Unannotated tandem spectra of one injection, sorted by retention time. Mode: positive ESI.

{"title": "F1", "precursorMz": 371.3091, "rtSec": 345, "masses": [100.111, 128.106, 114.090, 156.102, 357.297, 142.086, 101.114, 129.103, 231.152, 371.313], "heights": [100, 27, 17, 11, 8, 8, 7, 7, 6, 6]}

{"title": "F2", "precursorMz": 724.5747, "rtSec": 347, "masses": [724.578, 100.111, 354.275, 481.374, 224.164, 227.175, 371.312, 355.278, 482.378, 199.180], "heights": [100, 44, 27, 17, 12, 8, 6, 6, 5, 5]}

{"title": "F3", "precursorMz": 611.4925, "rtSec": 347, "masses": [133.085, 177.112, 111.043, 131.070, 611.496, 95.047, 113.059, 137.060, 155.069, 239.150], "heights": [100, 25, 15, 11, 11, 10, 8, 7, 7, 7]}

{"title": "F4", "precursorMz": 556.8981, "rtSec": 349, "masses": [554.931, 129.101, 385.292, 556.903, 257.197], "heights": [100, 11, 7, 6, 4]}

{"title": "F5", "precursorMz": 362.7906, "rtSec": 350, "masses": [100.111, 128.106, 156.101, 354.276, 199.181, 362.794, 241.191, 357.297, 227.178, 244.213], "heights": [100, 31, 23, 14, 10, 10, 8, 8, 7, 6]}

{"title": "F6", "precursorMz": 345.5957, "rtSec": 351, "masses": [100.111, 156.101, 202.192, 128.106, 241.191, 213.196, 101.114, 224.165, 329.292, 248.198], "heights": [100, 31, 19, 17, 16, 7, 7, 7, 7, 6]}

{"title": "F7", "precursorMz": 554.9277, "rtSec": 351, "masses": [554.931, 129.101, 385.292, 257.197, 312.290, 546.422, 545.926, 385.794, 546.924, 513.388], "heights": [100, 8, 5, 3, 2, 2, 2, 2, 1, 1]}

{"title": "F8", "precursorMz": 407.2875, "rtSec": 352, "masses": [142.086, 370.290, 114.090, 358.215, 217.137, 407.291, 245.131, 100.111, 343.282, 129.102], "heights": [100, 82, 78, 66, 53, 49, 47, 36, 34, 28]}

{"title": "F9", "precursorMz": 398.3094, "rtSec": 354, "masses": [370.290, 142.086, 114.090, 340.259, 100.111, 385.292, 199.180, 129.101, 227.176, 370.959], "heights": [100, 59, 56, 49, 45, 38, 37, 37, 34, 28]}

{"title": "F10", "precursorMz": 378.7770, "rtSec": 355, "masses": [100.111, 371.313, 128.106, 156.101, 378.780, 231.152, 259.148, 118.068, 101.114, 372.315], "heights": [100, 25, 17, 13, 11, 10, 9, 8, 6, 5]}

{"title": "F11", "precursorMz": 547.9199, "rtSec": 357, "masses": [547.923, 129.102, 539.414, 378.285, 538.920, 257.197, 312.290, 378.785, 539.914, 115.086], "heights": [100, 7, 4, 4, 4, 3, 3, 2, 2, 2]}

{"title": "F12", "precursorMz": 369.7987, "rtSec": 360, "masses": [100.111, 128.106, 156.101, 368.291, 369.802, 241.191, 101.114, 213.196], "heights": [100, 17, 13, 8, 7, 7, 6, 6]}

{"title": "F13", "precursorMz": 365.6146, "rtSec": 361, "masses": [100.111, 156.101, 241.191, 128.106, 213.196, 101.114], "heights": [100, 11, 10, 9, 9, 5]}

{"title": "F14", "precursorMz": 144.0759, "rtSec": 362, "masses": [115.053, 117.057, 144.080, 116.059, 142.064, 127.053, 128.049, 118.061, 103.053], "heights": [100, 64, 62, 17, 14, 12, 10, 9, 6]}

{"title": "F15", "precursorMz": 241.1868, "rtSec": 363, "masses": [197.071, 212.095, 225.066, 169.076, 226.072, 198.078, 155.059, 227.079, 129.102, 120.079], "heights": [100, 35, 31, 27, 25, 16, 14, 14, 13, 13]}

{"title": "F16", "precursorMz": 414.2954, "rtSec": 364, "masses": [142.086, 140.070, 358.216, 414.299, 114.090, 245.132, 217.137, 100.111, 343.281, 156.101], "heights": [100, 80, 79, 75, 73, 65, 65, 44, 38, 30]}

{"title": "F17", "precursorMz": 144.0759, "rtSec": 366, "masses": [115.053, 144.080, 117.057, 142.065, 116.059, 128.049, 127.053, 103.053, 118.061, 118.072], "heights": [100, 88, 82, 19, 18, 15, 15, 12, 8, 8]}

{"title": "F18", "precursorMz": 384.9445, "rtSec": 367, "masses": [384.947, 380.944, 129.101, 378.944, 133.085, 104.052, 100.111, 379.280, 142.086, 381.277], "heights": [100, 21, 19, 15, 10, 10, 9, 9, 9, 8]}

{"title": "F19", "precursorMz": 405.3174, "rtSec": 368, "masses": [100.111, 340.260, 142.086, 227.176, 114.090, 199.180, 156.101, 405.320, 128.106, 129.102], "heights": [100, 69, 63, 56, 54, 50, 36, 29, 29, 24]}

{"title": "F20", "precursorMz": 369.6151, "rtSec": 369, "masses": [100.111, 156.101, 128.106, 241.191, 213.196, 101.114, 129.102], "heights": [100, 13, 11, 10, 8, 7, 6]}

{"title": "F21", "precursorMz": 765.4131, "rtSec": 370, "masses": [133.085, 567.940, 568.440, 177.112, 765.417, 585.921, 568.941, 221.138, 378.963, 761.461], "heights": [100, 60, 46, 34, 33, 31, 18, 14, 13, 13]}

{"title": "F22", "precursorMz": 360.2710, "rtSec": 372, "masses": [360.274, 100.111, 354.272, 129.102, 156.101, 128.106, 227.176, 155.069, 173.081, 199.180], "heights": [100, 51, 44, 43, 23, 20, 15, 14, 14, 13]}

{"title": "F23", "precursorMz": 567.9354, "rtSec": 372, "masses": [567.938, 129.101, 133.085, 385.292, 378.962, 257.197, 379.296, 559.431, 177.112, 558.934], "heights": [100, 7, 7, 5, 5, 3, 3, 3, 2, 2]}

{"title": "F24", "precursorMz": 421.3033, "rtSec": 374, "masses": [100.111, 421.306, 154.085, 156.102, 142.086, 245.131, 128.106, 358.216, 114.090, 217.137], "heights": [100, 42, 37, 32, 30, 26, 25, 25, 24, 23]}

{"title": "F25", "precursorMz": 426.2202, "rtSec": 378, "masses": [154.086, 100.111, 122.059, 129.102, 128.106, 114.091, 142.085, 156.101, 118.068, 155.089], "heights": [100, 76, 29, 24, 23, 19, 12, 12, 10, 9]}

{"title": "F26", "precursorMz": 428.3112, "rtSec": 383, "masses": [100.111, 428.315, 156.101, 128.106, 129.101, 372.232, 259.147, 231.152, 357.298, 101.114], "heights": [100, 28, 21, 19, 19, 16, 12, 10, 9, 8]}

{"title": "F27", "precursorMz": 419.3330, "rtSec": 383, "masses": [100.111, 419.336, 371.313, 199.181, 227.176, 156.102, 144.065, 128.106, 354.276, 129.102], "heights": [100, 55, 27, 27, 26, 23, 21, 19, 19, 11]}

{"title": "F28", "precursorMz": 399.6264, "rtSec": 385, "masses": [100.111, 202.191, 340.259, 156.101, 297.733, 227.176, 234.183, 281.161, 368.291, 354.275], "heights": [100, 86, 74, 74, 66, 34, 33, 32, 28, 28]}

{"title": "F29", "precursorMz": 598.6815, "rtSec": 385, "masses": [133.085, 177.112, 444.819, 489.852, 588.888, 221.139, 458.816, 465.823, 265.164, 419.338], "heights": [100, 52, 35, 26, 17, 16, 15, 14, 13, 13]}

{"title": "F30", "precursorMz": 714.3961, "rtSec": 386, "masses": [133.085, 177.112, 714.403, 221.137, 155.099, 354.274, 199.127, 481.375, 340.259, 265.164], "heights": [100, 56, 28, 28, 24, 17, 16, 15, 15, 14]}

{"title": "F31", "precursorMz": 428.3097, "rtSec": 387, "masses": [100.111, 428.312, 156.102, 128.106, 372.232, 245.132, 142.086, 217.137, 129.102, 358.216], "heights": [100, 47, 30, 25, 24, 21, 19, 16, 15, 15]}

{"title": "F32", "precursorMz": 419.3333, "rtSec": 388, "masses": [100.111, 156.102, 128.106, 354.275, 419.336, 199.180, 227.176, 357.297, 241.191, 101.114], "heights": [100, 34, 29, 24, 19, 14, 11, 10, 8, 7]}

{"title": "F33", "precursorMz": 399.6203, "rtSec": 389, "masses": [100.111, 129.101, 156.101, 378.289, 202.192, 385.292, 354.274, 340.260, 393.952, 297.733], "heights": [100, 77, 64, 55, 52, 47, 43, 43, 38, 35]}

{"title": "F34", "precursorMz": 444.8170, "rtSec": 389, "masses": [444.820, 129.102, 441.843, 100.110, 442.306, 441.298, 435.815, 226.217, 104.052, 257.197], "heights": [100, 80, 50, 36, 28, 25, 22, 21, 20, 20]}

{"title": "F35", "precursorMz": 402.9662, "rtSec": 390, "masses": [399.958, 400.292, 402.968, 100.111, 129.102, 378.289, 156.102, 385.293, 393.952, 368.291], "heights": [100, 70, 48, 33, 26, 15, 13, 13, 13, 11]}

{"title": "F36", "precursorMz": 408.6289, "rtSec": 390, "masses": [340.260, 100.111, 250.112, 227.175, 199.180, 156.102, 142.086, 405.333, 299.245, 354.275], "heights": [100, 48, 42, 42, 38, 33, 29, 21, 19, 18]}

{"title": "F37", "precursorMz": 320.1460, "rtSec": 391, "masses": [131.049, 129.102, 145.064, 107.048, 173.060, 132.052, 95.084, 148.075, 129.070, 257.198], "heights": [100, 36, 28, 17, 13, 10, 8, 7, 7, 6]}

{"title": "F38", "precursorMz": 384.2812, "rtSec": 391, "masses": [129.102, 378.291, 257.196, 128.106, 380.965, 156.102, 380.943, 308.976, 380.287, 312.291], "heights": [100, 71, 26, 23, 21, 21, 21, 21, 20, 17]}

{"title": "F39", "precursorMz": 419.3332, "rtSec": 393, "masses": [100.111, 354.275, 156.101, 128.106, 419.337, 199.181, 227.176, 241.191, 357.297, 101.114], "heights": [100, 35, 29, 24, 16, 13, 12, 8, 8, 7]}

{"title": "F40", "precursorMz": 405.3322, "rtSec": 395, "masses": [100.111, 156.101, 202.191, 354.275, 241.191, 128.106, 129.102, 405.333, 304.741, 224.165], "heights": [100, 39, 33, 29, 26, 25, 21, 18, 17, 15]}

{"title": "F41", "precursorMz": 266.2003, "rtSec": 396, "masses": [129.102, 193.102, 257.198, 210.128, 152.070, 220.089, 135.116, 107.085, 147.112, 130.084], "heights": [100, 31, 15, 14, 12, 11, 9, 9, 9, 8]}

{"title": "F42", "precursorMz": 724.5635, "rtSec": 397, "masses": [354.276, 481.374, 100.111, 224.165, 482.378, 355.278, 133.085, 227.174, 129.101, 199.180], "heights": [100, 78, 58, 30, 26, 24, 23, 18, 17, 10]}

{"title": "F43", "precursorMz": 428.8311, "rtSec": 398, "masses": [100.111, 428.833, 156.101, 129.102, 128.106, 368.291, 426.344, 275.208, 241.191, 243.181], "heights": [100, 50, 21, 19, 19, 17, 14, 10, 9, 8]}

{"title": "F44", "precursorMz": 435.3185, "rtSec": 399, "masses": [100.111, 435.323, 128.106, 156.102, 129.102, 372.232, 259.147, 231.153, 142.086, 371.312], "heights": [100, 31, 20, 19, 17, 15, 11, 11, 9, 8]}

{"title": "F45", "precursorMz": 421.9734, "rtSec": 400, "masses": [100.111, 419.336, 340.259, 421.976, 419.837, 156.101, 368.291, 227.175, 199.181, 354.275], "heights": [100, 93, 52, 38, 38, 34, 29, 26, 22, 19]}

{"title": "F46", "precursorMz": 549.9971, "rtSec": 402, "masses": [133.085, 221.138, 124.081, 379.967, 102.065, 146.093, 177.111, 441.310, 547.925, 199.124], "heights": [100, 47, 39, 33, 29, 29, 28, 27, 26, 24]}

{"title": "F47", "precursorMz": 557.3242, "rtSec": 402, "masses": [177.112, 133.085, 554.927, 379.971, 555.430, 102.067, 426.345, 378.283, 457.826, 292.130], "heights": [100, 71, 71, 70, 69, 61, 56, 52, 52, 49]}

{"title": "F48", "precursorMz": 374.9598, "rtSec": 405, "masses": [374.962, 120.080, 330.181, 183.113, 368.959, 369.290, 129.101, 308.197, 217.154, 169.134], "heights": [100, 71, 37, 22, 21, 17, 16, 13, 11, 10]}

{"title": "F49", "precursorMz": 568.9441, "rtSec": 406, "masses": [568.948, 133.085, 129.102, 426.343, 124.080, 100.111, 177.112, 385.292, 426.846, 102.067], "heights": [100, 12, 8, 8, 7, 7, 7, 6, 6, 6]}

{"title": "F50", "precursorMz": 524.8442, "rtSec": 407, "masses": [133.085, 129.102, 177.112, 383.799, 374.961, 371.314, 144.077, 166.090, 102.066, 146.094], "heights": [100, 62, 59, 53, 53, 46, 42, 35, 29, 27]}

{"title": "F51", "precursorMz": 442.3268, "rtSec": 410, "masses": [100.111, 442.332, 156.101, 386.248, 154.086, 128.107, 129.102, 231.153, 259.147, 118.067], "heights": [100, 25, 22, 18, 15, 15, 14, 13, 11, 8]}

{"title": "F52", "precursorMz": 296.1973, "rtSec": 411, "masses": [129.101, 95.084, 275.208, 257.197, 101.106, 130.086, 147.112, 181.101, 130.104, 109.100], "heights": [100, 21, 13, 13, 13, 12, 9, 8, 7, 7]}

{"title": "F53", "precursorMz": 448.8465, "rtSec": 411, "masses": [448.849, 129.101, 439.844, 440.344, 257.197, 275.207, 338.305, 147.112, 403.304, 440.845], "heights": [100, 18, 14, 8, 7, 5, 4, 4, 4, 3]}

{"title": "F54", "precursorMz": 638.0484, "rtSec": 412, "masses": [133.085, 177.112, 448.849, 124.080, 449.351, 155.098, 199.126, 581.950, 221.140, 102.066], "heights": [100, 94, 94, 54, 47, 44, 31, 27, 26, 26]}

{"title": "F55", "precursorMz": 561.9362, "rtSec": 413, "masses": [561.940, 133.085, 129.102, 329.183, 187.107, 270.181, 448.848, 177.112, 124.080, 102.066], "heights": [100, 55, 51, 46, 43, 39, 39, 30, 27, 23]}

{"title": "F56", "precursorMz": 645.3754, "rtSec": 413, "masses": [133.085, 388.304, 448.849, 177.112, 581.956, 124.079, 102.066, 221.138, 144.075, 146.094], "heights": [100, 73, 45, 40, 32, 31, 30, 28, 24, 24]}

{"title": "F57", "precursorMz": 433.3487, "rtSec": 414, "masses": [100.111, 368.291, 156.101, 433.352, 128.106, 241.191, 213.196, 101.114, 371.312, 369.294], "heights": [100, 21, 21, 19, 16, 10, 9, 7, 6, 5]}

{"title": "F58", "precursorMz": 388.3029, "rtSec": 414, "masses": [388.306, 385.293, 129.102, 385.794, 382.302, 294.892, 376.780, 257.197, 382.968, 386.295], "heights": [100, 24, 13, 11, 11, 5, 4, 4, 3, 3]}

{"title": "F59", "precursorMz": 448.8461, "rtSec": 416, "masses": [448.849, 129.102, 388.307, 370.290, 385.294, 445.308, 155.070, 100.111, 444.803, 437.306], "heights": [100, 65, 33, 26, 22, 20, 20, 17, 16, 14]}

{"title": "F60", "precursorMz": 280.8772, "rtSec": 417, "masses": [220.088, 129.101, 235.111, 205.101, 221.091, 192.093, 257.198, 263.106, 203.085, 95.084], "heights": [100, 27, 21, 20, 19, 11, 11, 7, 6, 6]}

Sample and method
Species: Photorhabdus or Xenorhabdus
Mass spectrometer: impact
Preparation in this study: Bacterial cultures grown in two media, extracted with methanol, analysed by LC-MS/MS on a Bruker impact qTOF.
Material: bacterial culture extract
Method: Bruker impact qTOF LC-MS/MS
Extract: methanol
Project: PhotoXeno Thai screen
Repository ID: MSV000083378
